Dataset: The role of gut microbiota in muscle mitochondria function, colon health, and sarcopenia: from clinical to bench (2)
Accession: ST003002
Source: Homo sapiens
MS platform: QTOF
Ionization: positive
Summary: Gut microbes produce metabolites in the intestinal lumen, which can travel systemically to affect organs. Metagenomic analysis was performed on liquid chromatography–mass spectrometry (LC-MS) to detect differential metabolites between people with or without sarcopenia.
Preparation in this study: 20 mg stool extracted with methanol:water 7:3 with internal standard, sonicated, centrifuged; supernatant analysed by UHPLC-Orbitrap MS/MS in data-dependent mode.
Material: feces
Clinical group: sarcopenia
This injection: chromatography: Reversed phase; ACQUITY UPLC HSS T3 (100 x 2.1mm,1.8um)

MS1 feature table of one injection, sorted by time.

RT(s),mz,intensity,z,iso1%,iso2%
205,174.113,5.0e2,-,-,-
205,171.093,5.0e2,-,-,-
205,281.094,5.0e2,-,-,-
205,123.117,6.8e2,-,-,-
205,169.122,6.0e2,-,-,-
205,213.043,4.5e2,-,-,-
205,358.243,3.3e2,-,-,-
206,183.094,1.2e3,-,-,-
206,115.075,4.6e2,-,-,-
206,256.190,1.0e3,-,-,-
206,229.143,3.1e2,-,-,-
207,577.232,5.0e2,-,-,-
207,254.136,1.3e3,-,-,-
207,214.144,8.7e2,-,-,-
207,317.126,7.6e2,-,-,-
208,232.154,1.4e3,-,-,-
208,291.084,8.7e2,-,-,-
208,131.118,8.4e2,-,-,-
208,114.092,7.4e2,-,-,-
208,252.159,7.1e2,-,-,-
208,72.081,4.9e2,-,-,-
208,269.101,4.3e2,-,-,-
208,237.159,4.2e2,-,-,-
208,133.065,4.1e2,-,-,-
208,184.097,3.5e2,-,-,-
208,157.974,3.1e2,-,-,-
208,565.282,1.2e3,-,-,-
209,545.321,9.4e2,-,-,-
209,193.085,5.1e2,-,-,-
209,111.044,3.5e2,-,-,-
209,155.107,3.1e2,-,-,-
209,293.137,2.4e2,-,-,-
209,362.196,1.3e3,-,-,-
209,265.105,8.1e2,-,-,-
209,81.033,3.5e2,-,-,-
210,297.130,2.7e2,-,-,-
210,261.159,1.4e3,1,25,-
210,283.153,6.2e2,-,-,-
210,202.086,6.0e2,-,-,-
210,181.085,2.7e2,-,-,-
210,193.122,2.5e2,-,-,-
211,541.260,1.2e3,-,-,-
211,323.149,5.1e2,-,-,-
211,503.305,4.1e2,-,-,-
211,199.096,3.6e2,-,-,-
212,192.065,1.0e3,-,-,-
212,214.047,7.6e2,-,-,-
212,170.117,6.8e2,-,-,-
212,210.111,5.5e2,-,-,-
212,230.012,5.4e2,-,-,-
212,74.932,3.0e2,-,-,-
212,245.070,4.3e2,-,-,-
213,149.096,5.3e2,-,-,-
213,287.113,3.5e2,-,-,-
213,131.085,2.7e2,-,-,-
213,153.091,5.7e2,-,-,-
213,239.089,5.6e2,-,-,-
213,191.107,4.8e2,-,-,-
213,243.118,3.8e2,-,-,-
214,107.049,5.3e2,-,-,-
214,230.079,4.3e2,-,-,-
214,84.081,3.5e2,-,-,-
214,165.090,8.4e2,-,-,-
214,313.198,4.1e2,-,-,-
214,145.134,4.0e2,-,-,-
214,165.130,3.4e2,-,-,-
215,183.138,6.5e2,-,-,-
215,407.225,5.5e2,-,-,-
215,195.102,5.0e2,-,-,-
215,136.922,3.6e2,-,-,-
215,609.308,1.3e3,-,-,-
215,269.175,1.0e3,-,-,-
215,321.131,3.8e2,-,-,-
215,169.086,3.6e2,-,-,-
215,274.163,3.5e2,-,-,-
215,109.101,3.0e2,-,-,-
216,293.186,4.8e2,-,-,-
216,111.044,4.4e2,-,-,-
216,137.060,4.2e2,-,-,-
216,131.950,3.0e2,-,-,-
216,240.988,3.2e2,-,-,-
217,365.134,3.8e2,-,-,-
217,121.102,3.2e2,-,-,-
217,126.999,3.2e2,-,-,-
217,554.284,6.2e2,-,-,-
218,126.091,1.1e3,-,-,-
218,585.287,1.0e3,-,-,-
218,109.065,6.7e2,-,-,-
218,171.101,3.7e2,-,-,-
218,243.121,3.0e2,-,-,-
218,259.939,3.6e2,-,-,-
219,360.228,1.1e3,1,25,-
219,87.044,9.7e2,-,-,-
219,323.109,7.3e2,-,-,-
219,85.029,3.0e2,-,-,-
219,207.100,8.3e2,-,-,-
219,141.091,5.0e2,-,-,-
219,301.127,4.3e2,-,-,-
219,257.138,4.0e2,-,-,-
219,213.112,3.7e2,-,-,-
